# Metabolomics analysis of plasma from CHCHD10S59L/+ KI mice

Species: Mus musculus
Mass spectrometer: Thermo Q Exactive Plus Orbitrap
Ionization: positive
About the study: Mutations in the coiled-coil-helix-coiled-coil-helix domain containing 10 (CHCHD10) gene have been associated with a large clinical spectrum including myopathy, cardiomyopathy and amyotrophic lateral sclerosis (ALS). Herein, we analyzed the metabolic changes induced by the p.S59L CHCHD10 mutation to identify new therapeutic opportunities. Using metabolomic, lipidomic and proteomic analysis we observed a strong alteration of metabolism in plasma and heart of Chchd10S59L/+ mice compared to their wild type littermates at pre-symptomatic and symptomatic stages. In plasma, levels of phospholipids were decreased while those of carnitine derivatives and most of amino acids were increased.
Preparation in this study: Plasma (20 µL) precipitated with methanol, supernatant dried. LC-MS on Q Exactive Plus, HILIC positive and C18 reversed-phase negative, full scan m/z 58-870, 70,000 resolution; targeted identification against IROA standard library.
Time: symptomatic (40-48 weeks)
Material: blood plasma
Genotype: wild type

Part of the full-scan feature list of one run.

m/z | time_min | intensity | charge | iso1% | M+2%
296.223 | 1.58 | 2.4e5 | - | - | -
384.287 | 1.58 | 7.4e5 | - | - | -
341.236 | 1.58 | 6.3e5 | - | - | -
281.197 | 1.58 | 5.8e5 | - | - | -
167.071 | 1.58 | 5.3e5 | - | - | -
379.179 | 1.58 | 5.1e5 | - | - | -
601.441 | 1.58 | 4.8e5 | - | - | -
319.201 | 1.58 | 3.5e5 | - | - | -
238.144 | 1.58 | 3.4e5 | - | - | -
402.133 | 1.58 | 3.3e5 | - | - | -
280.192 | 1.58 | 3.1e5 | - | - | -
142.078 | 1.58 | 3.1e5 | - | - | -
374.209 | 1.58 | 2.8e5 | - | - | -
293.223 | 1.58 | 2.6e5 | - | - | -
213.160 | 1.58 | 2.4e5 | - | - | -
301.213 | 1.58 | 1.7e6 | - | - | -
202.108 | 1.58 | 8.8e5 | - | - | -
261.124 | 1.58 | 7.2e5 | - | - | -
223.155 | 1.58 | 5.4e5 | - | - | -
768.562 | 1.58 | 5.2e5 | 2 | 115 | -
349.177 | 1.58 | 4.4e5 | - | - | -
308.187 | 1.58 | 3.5e5 | - | - | -
826.603 | 1.58 | 3.5e5 | 2 | 84 | -
181.061 | 1.58 | 3.0e5 | - | - | -
383.266 | 1.58 | 2.8e5 | - | - | -
170.073 | 1.58 | 2.5e5 | - | - | -
228.098 | 1.58 | 2.4e5 | - | - | -
169.978 | 1.59 | 6.7e5 | - | - | -
797.583 | 1.59 | 5.1e5 | 2 | 82 | -
740.041 | 1.59 | 4.7e5 | - | - | -
374.199 | 1.59 | 4.5e5 | - | - | -
369.240 | 1.59 | 4.1e5 | - | - | -
152.071 | 1.59 | 2.4e5 | - | - | -
260.150 | 1.59 | 6.0e5 | - | - | -
710.519 | 1.59 | 4.8e5 | - | - | -
649.144 | 1.59 | 2.5e5 | - | - | -
184.097 | 1.60 | 1.2e6 | - | - | -
301.177 | 1.60 | 1.1e6 | 1 | 16 | -
288.196 | 1.60 | 4.2e5 | - | - | -
128.951 | 1.60 | 3.9e5 | - | - | -
245.154 | 1.60 | 2.6e5 | - | - | -
233.165 | 1.60 | 2.4e5 | - | - | -
113.964 | 1.60 | 3.1e5 | - | - | -
270.171 | 1.60 | 3.1e5 | - | - | -
224.129 | 1.61 | 1.1e6 | 1 | 16 | -
225.113 | 1.61 | 6.4e5 | - | - | -
97.040 | 1.61 | 1.3e6 | - | - | -
128.107 | 1.61 | 1.3e6 | - | - | -
275.165 | 1.61 | 3.2e5 | - | - | -
111.056 | 1.62 | 3.5e5 | - | - | -
572.421 | 1.62 | 2.4e5 | - | - | -
372.287 | 1.62 | 1.4e6 | 1 | 23 | -
326.217 | 1.62 | 9.7e5 | - | - | -
379.222 | 1.62 | 7.2e5 | - | - | -
207.102 | 1.62 | 5.7e5 | - | - | -
739.540 | 1.62 | 4.9e5 | - | - | -
711.021 | 1.62 | 3.6e5 | - | - | -
436.282 | 1.62 | 3.3e5 | - | - | -
610.449 | 1.62 | 2.9e5 | - | - | -
338.217 | 1.62 | 2.5e5 | - | - | -
351.227 | 1.62 | 4.6e5 | - | - | -
243.143 | 1.62 | 4.6e5 | - | - | -
652.476 | 1.62 | 3.4e5 | - | - | -
571.755 | 1.62 | 2.8e5 | - | - | -
334.120 | 1.62 | 2.4e5 | - | - | -
252.079 | 1.63 | 4.4e5 | - | - | -
681.498 | 1.63 | 4.3e5 | 2 | 71 | -
189.091 | 1.63 | 3.7e5 | - | - | -
591.437 | 1.63 | 3.3e5 | - | - | -
630.132 | 1.63 | 2.8e5 | - | - | -
251.150 | 1.63 | 2.7e5 | - | - | -
129.091 | 1.63 | 8.5e5 | - | - | -
127.013 | 1.63 | 2.6e5 | - | - | -
209.055 | 1.64 | 3.6e5 | - | - | -
217.192 | 1.64 | 3.4e5 | - | - | -
388.318 | 1.64 | 2.8e5 | - | - | -
111.081 | 1.64 | 1.2e6 | - | - | -
125.016 | 1.64 | 7.1e5 | - | - | -
450.298 | 1.64 | 3.0e5 | - | - | -
791.076 | 1.64 | 2.6e5 | - | - | -
455.369 | 1.64 | 2.6e5 | - | - | -
572.089 | 1.64 | 2.5e5 | - | - | -
479.369 | 1.65 | 1.2e6 | 1 | 19 | -
337.213 | 1.65 | 1.0e6 | - | - | -
207.058 | 1.65 | 9.9e5 | - | - | -
340.213 | 1.65 | 8.9e5 | - | - | -
289.181 | 1.65 | 6.6e5 | - | - | -
174.055 | 1.65 | 5.5e5 | - | - | -
240.160 | 1.65 | 4.9e5 | - | - | -
233.186 | 1.65 | 3.8e5 | - | - | -
338.245 | 1.65 | 3.5e5 | - | - | -
147.056 | 1.65 | 3.5e5 | - | - | -
465.353 | 1.65 | 3.4e5 | - | - | -
591.103 | 1.65 | 3.4e5 | - | - | -
312.218 | 1.65 | 3.1e5 | - | - | -
271.170 | 1.65 | 2.9e5 | - | - | -
315.265 | 1.65 | 2.7e5 | - | - | -
393.195 | 1.65 | 2.6e5 | - | - | -
492.345 | 1.65 | 2.4e5 | - | - | -
152.107 | 1.65 | 1.4e6 | 1 | 17 | -
295.203 | 1.65 | 1.1e6 | 1 | 23 | -
214.181 | 1.65 | 1.1e6 | - | - | -
402.298 | 1.65 | 1.1e6 | 1 | 28 | -
283.202 | 1.65 | 8.4e5 | 1 | 32 | -
156.139 | 1.65 | 7.5e5 | - | - | -
383.255 | 1.65 | 6.3e5 | - | - | -
127.112 | 1.65 | 3.6e5 | - | - | -
532.376 | 1.65 | 3.5e5 | - | - | -
370.271 | 1.65 | 3.0e5 | - | - | -
466.366 | 1.65 | 2.8e5 | - | - | -
484.376 | 1.65 | 2.7e5 | - | - | -
171.121 | 1.66 | 1.2e6 | - | - | -
454.365 | 1.66 | 1.1e6 | - | - | -
359.255 | 1.66 | 8.9e5 | - | - | -
138.128 | 1.66 | 7.1e5 | - | - | -
166.123 | 1.66 | 5.7e5 | - | - | -
255.171 | 1.66 | 5.1e5 | - | - | -
374.303 | 1.66 | 4.2e5 | - | - | -
195.123 | 1.66 | 3.7e5 | - | - | -
358.271 | 1.66 | 3.5e5 | - | - | -
428.313 | 1.66 | 2.4e5 | - | - | -
335.197 | 1.66 | 1.6e6 | 1 | 18 | -
464.350 | 1.66 | 1.2e6 | - | - | -
321.218 | 1.66 | 1.2e6 | 1 | 19 | -
305.223 | 1.66 | 8.9e5 | 1 | 27 | -
237.160 | 1.66 | 6.7e5 | - | - | -
311.198 | 1.66 | 6.5e5 | - | - | -
482.360 | 1.66 | 5.7e5 | - | - | -
314.217 | 1.66 | 5.1e5 | - | - | -
333.149 | 1.66 | 4.0e5 | - | - | -
349.249 | 1.66 | 3.9e5 | - | - | -
761.553 | 1.66 | 3.6e5 | 2 | 94 | -
157.134 | 1.66 | 3.0e5 | - | - | -
373.235 | 1.66 | 3.0e5 | - | - | -
232.191 | 1.66 | 2.8e5 | - | - | -
239.149 | 1.66 | 2.8e5 | - | - | -
199.108 | 1.66 | 2.5e5 | - | - | -
606.112 | 1.66 | 2.4e5 | - | - | -
247.108 | 1.66 | 1.1e6 | - | - | -
379.215 | 1.66 | 9.7e5 | 1 | 25 | 31
343.224 | 1.66 | 9.1e5 | 1 | 30 | -
225.160 | 1.66 | 6.7e5 | - | - | -
468.381 | 1.66 | 4.3e5 | - | - | -
240.171 | 1.66 | 3.7e5 | - | - | -
239.103 | 1.66 | 3.5e5 | - | - | -
270.218 | 1.66 | 3.0e5 | - | - | -
219.077 | 1.66 | 2.9e5 | - | - | -
140.107 | 1.66 | 2.7e5 | - | - | -
139.112 | 1.67 | 5.5e5 | - | - | -
315.229 | 1.67 | 6.6e5 | 1 | 22 | -
227.212 | 1.67 | 4.7e5 | - | - | -
209.139 | 1.67 | 4.0e5 | - | - | -
625.126 | 1.67 | 3.6e5 | - | - | -
252.160 | 1.67 | 3.3e5 | - | - | -
790.574 | 1.67 | 2.9e5 | - | - | -
222.113 | 1.67 | 2.8e5 | - | - | -
307.202 | 1.67 | 2.7e5 | - | - | -
436.162 | 1.68 | 6.9e5 | - | - | -
158.060 | 1.68 | 6.1e5 | - | - | -
494.361 | 1.68 | 5.7e5 | - | - | -
245.078 | 1.68 | 4.1e5 | - | - | -
309.182 | 1.68 | 3.5e5 | - | - | -
819.595 | 1.68 | 2.8e5 | - | - | -
283.166 | 1.68 | 2.7e5 | - | - | -
88.076 | 1.68 | 1.3e6 | - | - | -
132.045 | 1.68 | 4.3e5 | - | - | -
175.076 | 1.68 | 3.1e5 | - | - | -
198.113 | 1.68 | 2.5e5 | - | - | -
228.124 | 1.69 | 1.6e6 | 1 | 14 | -
210.113 | 1.69 | 1.4e6 | 1 | 11 | -
192.069 | 1.69 | 4.5e5 | - | - | -
222.019 | 1.69 | 3.6e5 | - | - | -
157.076 | 1.69 | 3.1e5 | - | - | -
269.187 | 1.69 | 3.0e5 | - | - | -
255.044 | 1.69 | 2.4e5 | - | - | -
130.066 | 1.69 | 3.8e5 | - | - | -
80.050 | 1.69 | 3.7e5 | - | - | -
182.118 | 1.69 | 2.4e5 | - | - | -
112.076 | 1.70 | 8.0e5 | - | - | -
246.134 | 1.70 | 7.2e5 | - | - | -
204.124 | 1.70 | 6.0e5 | - | - | -
193.086 | 1.70 | 3.1e5 | - | - | -
96.045 | 1.70 | 2.8e5 | - | - | -
129.066 | 1.70 | 2.6e5 | - | - | -
215.176 | 1.70 | 8.8e5 | - | - | -
267.181 | 1.70 | 4.5e5 | - | - | -
165.091 | 1.70 | 4.2e5 | - | - | -
548.371 | 1.70 | 3.3e5 | - | - | -
291.208 | 1.70 | 2.8e5 | - | - | -
250.094 | 1.70 | 2.6e5 | - | - | -
240.124 | 1.70 | 2.5e5 | - | - | -
347.125 | 1.70 | 2.4e5 | - | - | -
147.092 | 1.70 | 2.4e5 | - | - | -
223.145 | 1.71 | 1.2e6 | 1 | 15 | -
114.056 | 1.71 | 7.0e5 | - | - | -
162.055 | 1.71 | 6.3e5 | - | - | -
124.053 | 1.71 | 6.0e5 | - | - | -
206.118 | 1.71 | 5.3e5 | - | - | -
132.066 | 1.71 | 4.1e5 | - | - | -
211.097 | 1.71 | 3.1e5 | - | - | -
199.145 | 1.71 | 4.1e5 | - | - | -
351.193 | 1.71 | 2.9e5 | - | - | -
392.193 | 1.71 | 2.4e5 | - | - | -
149.108 | 1.72 | 3.3e5 | - | - | -
298.098 | 1.72 | 5.7e5 | - | - | -
171.052 | 1.72 | 2.6e5 | - | - | -
390.195 | 1.72 | 6.3e5 | 1 | 29 | -
151.006 | 1.73 | 6.9e5 | - | - | -
95.050 | 1.73 | 3.0e5 | - | - | -
102.056 | 1.74 | 5.2e5 | - | - | -
214.083 | 1.74 | 3.6e5 | - | - | -
116.046 | 1.74 | 2.0e6 | - | - | -
121.065 | 1.74 | 5.0e5 | - | - | -
168.102 | 1.75 | 7.5e5 | - | - | -
259.108 | 1.75 | 1.5e6 | 1 | 17 | -
153.041 | 1.75 | 1.5e6 | - | - | -
218.139 | 1.75 | 3.9e5 | - | - | -
167.057 | 1.75 | 2.4e5 | - | - | -
138.092 | 1.77 | 6.6e5 | - | - | -
468.345 | 1.77 | 2.5e5 | - | - | -
89.060 | 1.77 | 3.5e5 | - | - | -
151.097 | 1.78 | 1.8e6 | 1 | 7 | -
187.145 | 1.78 | 1.8e6 | 1 | 11 | -
242.187 | 1.78 | 3.0e5 | - | - | -
182.154 | 1.78 | 2.7e5 | - | - | -
199.181 | 1.78 | 7.3e5 | 1 | 16 | -
157.086 | 1.79 | 1.7e6 | 1 | 9 | -
316.140 | 1.79 | 5.1e5 | - | - | -
124.113 | 1.79 | 4.2e5 | - | - | -
253.165 | 1.80 | 3.9e5 | - | - | -
111.092 | 1.80 | 3.6e5 | - | - | -
247.093 | 1.80 | 2.4e5 | - | - | -
162.076 | 1.81 | 1.2e6 | - | - | -
126.055 | 1.81 | 3.2e5 | - | - | -
266.114 | 1.82 | 7.6e5 | 1 | 11 | -
273.145 | 1.83 | 6.6e5 | - | - | -
183.077 | 1.84 | 2.9e5 | - | - | -
759.517 | 1.85 | 3.0e5 | 1 | 55 | -
115.051 | 1.86 | 1.3e6 | 1 | 4 | -
177.044 | 1.86 | 1.1e6 | - | - | -
269.096 | 1.86 | 8.9e5 | - | - | -
133.061 | 1.86 | 7.4e5 | - | - | -
283.051 | 1.86 | 5.4e5 | - | - | -
552.062 | 1.86 | 3.0e5 | - | - | -
195.077 | 1.86 | 3.0e5 | - | - | -
285.048 | 1.86 | 8.4e5 | - | - | -
90.056 | 1.86 | 5.7e5 | - | - | -
391.055 | 1.88 | 7.8e5 | - | - | -
713.070 | 1.89 | 1.6e6 | 1 | 16 | 86
442.061 | 1.89 | 8.4e5 | - | - | -
709.076 | 1.89 | 6.8e5 | - | - | -
393.052 | 1.89 | 6.7e5 | - | - | -
395.049 | 1.89 | 4.3e5 | - | - | -
389.058 | 1.89 | 3.6e5 | - | - | -
181.038 | 1.89 | 3.4e5 | - | - | -
519.490 | 1.89 | 3.4e5 | 1 | 35 | -
719.061 | 1.89 | 3.0e5 | - | - | -
444.058 | 1.89 | 2.0e6 | - | - | -
336.054 | 1.89 | 1.7e6 | - | - | -
448.052 | 1.89 | 1.5e6 | - | - | -
499.059 | 1.89 | 1.5e6 | - | - | -
711.073 | 1.89 | 1.3e6 | 1 | 16 | -
179.041 | 1.89 | 1.2e6 | - | - | -
497.061 | 1.89 | 1.1e6 | - | - | -
501.056 | 1.89 | 1.1e6 | - | - | -
342.045 | 1.89 | 9.6e5 | - | - | -
717.064 | 1.89 | 7.5e5 | - | - | -
450.049 | 1.89 | 6.1e5 | - | - | -
287.045 | 1.89 | 5.8e5 | - | - | -
495.064 | 1.89 | 4.1e5 | - | - | -
554.059 | 1.89 | 2.8e5 | 1 | 39 | 49
503.053 | 1.89 | 5.4e5 | - | - | -
251.122 | 1.91 | 5.9e5 | 1 | 14 | -
255.044 | 1.91 | 2.8e5 | - | - | -
309.112 | 1.91 | 4.8e5 | - | - | -
62.038 | 1.92 | 1.0e6 | - | - | -
177.113 | 1.92 | 3.0e5 | - | - | -
130.062 | 1.92 | 1.7e6 | - | - | -
220.097 | 1.92 | 1.6e6 | 1 | 14 | -
89.060 | 1.92 | 6.8e5 | - | - | -
133.086 | 1.92 | 6.1e5 | - | - | -
268.074 | 1.92 | 3.9e5 | - | - | -
87.056 | 1.93 | 5.3e5 | - | - | -
113.035 | 1.93 | 5.3e5 | - | - | -
112.051 | 1.93 | 2.9e5 | - | - | -
142.078 | 1.93 | 2.7e5 | - | - | -
193.098 | 1.93 | 2.6e5 | - | - | -
62.044 | 1.93 | 1.8e6 | - | - | -
62.038 | 1.93 | 1.1e6 | - | - | -
230.139 | 1.93 | 8.1e5 | 1 | 14 | -
461.134 | 1.93 | 6.8e5 | 1 | 16 | 34
169.036 | 1.93 | 6.7e5 | - | - | -
205.134 | 1.93 | 5.8e5 | 1 | 16 | -
209.118 | 1.93 | 5.8e5 | - | - | -
177.092 | 1.93 | 3.3e5 | - | - | -
167.107 | 1.93 | 2.8e5 | - | - | -
205.042 | 1.94 | 1.2e6 | 1 | 22 | -
177.047 | 1.94 | 9.7e5 | 1 | 16 | 32
163.031 | 1.94 | 4.3e5 | - | - | -
489.165 | 1.94 | 3.5e5 | - | - | -
138.055 | 1.94 | 2.8e5 | - | - | -
185.165 | 1.94 | 1.0e6 | - | - | -
102.067 | 1.94 | 1.0e6 | - | - | -
309.218 | 1.94 | 7.5e5 | 1 | 20 | -
343.116 | 1.94 | 5.8e5 | 1 | 21 | -
228.171 | 1.94 | 4.7e5 | - | - | -
168.139 | 1.95 | 4.0e5 | - | - | -
179.026 | 1.95 | 3.3e5 | - | - | -
340.261 | 1.95 | 3.2e5 | - | - | -
275.197 | 1.95 | 2.6e5 | - | - | -
311.234 | 1.95 | 1.4e6 | 1 | 19 | -
339.229 | 1.95 | 1.2e6 | 1 | 19 | -
280.264 | 1.95 | 9.5e5 | - | - | -
323.234 | 1.95 | 8.0e5 | 1 | 21 | -
369.353 | 1.95 | 7.7e5 | - | - | -
327.229 | 1.95 | 6.7e5 | 1 | 27 | -
365.164 | 1.95 | 6.2e5 | 1 | 26 | 31
338.343 | 1.95 | 4.9e5 | - | - | -
308.223 | 1.95 | 4.5e5 | - | - | -
294.244 | 1.95 | 4.2e5 | - | - | -
207.039 | 1.95 | 4.0e5 | - | - | -
370.308 | 1.95 | 3.8e5 | - | - | -
341.245 | 1.95 | 3.8e5 | 1 | 29 | -
298.275 | 1.95 | 3.7e5 | - | - | -
341.317 | 1.95 | 3.5e5 | - | - | -
310.239 | 1.95 | 3.4e5 | - | - | -
279.233 | 1.95 | 2.6e5 | - | - | -
167.155 | 1.95 | 2.5e5 | - | - | -
228.196 | 1.95 | 2.4e5 | - | - | -
173.129 | 1.95 | 5.7e5 | - | - | -
305.260 | 1.96 | 3.2e5 | - | - | -
259.166 | 1.96 | 1.0e6 | 1 | 13 | -
402.298 | 1.97 | 3.0e5 | - | - | -
313.213 | 1.97 | 2.6e5 | - | - | -
268.176 | 1.97 | 5.4e5 | - | - | -
358.243 | 1.97 | 4.6e5 | - | - | -
236.092 | 1.98 | 6.2e5 | - | - | -
357.240 | 1.99 | 2.1e6 | - | - | -
137.096 | 1.99 | 1.0e6 | - | - | -
270.121 | 1.99 | 7.0e5 | - | - | -
329.244 | 1.99 | 4.8e5 | - | - | -
323.197 | 1.99 | 3.3e5 | - | - | -
253.094 | 2.00 | 8.2e5 | - | - | -
228.160 | 2.00 | 4.0e5 | - | - | -
231.171 | 2.00 | 1.3e6 | - | - | -
321.218 | 2.00 | 4.8e5 | - | - | -
476.350 | 2.00 | 4.3e5 | - | - | -
319.203 | 2.00 | 3.7e5 | - | - | -
343.224 | 2.00 | 2.7e5 | - | - | -
438.298 | 2.00 | 2.6e5 | - | - | -
186.113 | 2.01 | 3.1e5 | - | - | -
156.110 | 2.01 | 2.9e5 | - | - | -
245.078 | 2.01 | 2.7e5 | - | - | -
211.133 | 2.02 | 3.8e5 | - | - | -
256.074 | 2.02 | 3.5e5 | - | - | -
264.040 | 2.03 | 1.6e6 | - | - | -
133.076 | 2.03 | 7.7e5 | - | - | -
221.034 | 2.03 | 5.4e5 | - | - | -
233.150 | 2.03 | 3.9e5 | - | - | -
119.086 | 2.03 | 9.9e5 | - | - | -
432.124 | 2.03 | 9.5e5 | 1 | 27 | -
173.118 | 2.03 | 8.3e5 | - | - | -
332.332 | 2.03 | 1.3e6 | 1 | 26 | -
285.084 | 2.03 | 5.7e5 | - | - | -
88.076 | 2.04 | 1.5e6 | - | - | -
336.229 | 2.04 | 1.1e6 | 1 | 21 | -
217.192 | 2.04 | 4.0e5 | - | - | -
143.082 | 2.05 | 7.4e5 | - | - | -
431.131 | 2.05 | 6.6e5 | - | - | -
291.244 | 2.05 | 4.6e5 | - | - | -
67.055 | 2.05 | 4.5e5 | - | - | -
216.162 | 2.05 | 2.7e5 | - | - | -
108.081 | 2.05 | 2.4e5 | - | - | -
91.055 | 2.05 | 2.4e5 | - | - | -
111.081 | 2.05 | 3.3e5 | - | - | -
279.138 | 2.05 | 2.5e5 | - | - | -
368.275 | 2.06 | 4.9e5 | - | - | -
359.217 | 2.06 | 2.7e5 | - | - | -
119.086 | 2.06 | 1.5e6 | 1 | 11 | -
280.264 | 2.06 | 9.7e5 | - | - | -
238.081 | 2.06 | 8.9e5 | - | - | -
240.171 | 2.06 | 6.7e5 | - | - | -
152.107 | 2.06 | 5.0e5 | - | - | -
338.343 | 2.06 | 4.5e5 | - | - | -
294.244 | 2.06 | 4.2e5 | - | - | -
104.108 | 2.06 | 4.1e5 | - | - | -
245.150 | 2.06 | 3.2e5 | - | - | -
279.233 | 2.06 | 2.9e5 | - | - | -
298.275 | 2.06 | 2.7e5 | - | - | -
162.092 | 2.06 | 2.6e5 | - | - | -
124.113 | 2.06 | 2.6e5 | - | - | -
308.223 | 2.06 | 2.5e5 | - | - | -
227.176 | 2.07 | 8.9e5 | - | - | -
259.130 | 2.07 | 8.2e5 | 1 | 16 | -
427.304 | 2.07 | 6.9e5 | - | - | -
118.066 | 2.07 | 6.1e5 | - | - | -
153.139 | 2.07 | 3.1e5 | - | - | -
119.086 | 2.08 | 1.3e6 | - | - | -
126.128 | 2.08 | 8.9e5 | - | - | -
480.279 | 2.08 | 5.3e5 | 1 | 34 | -
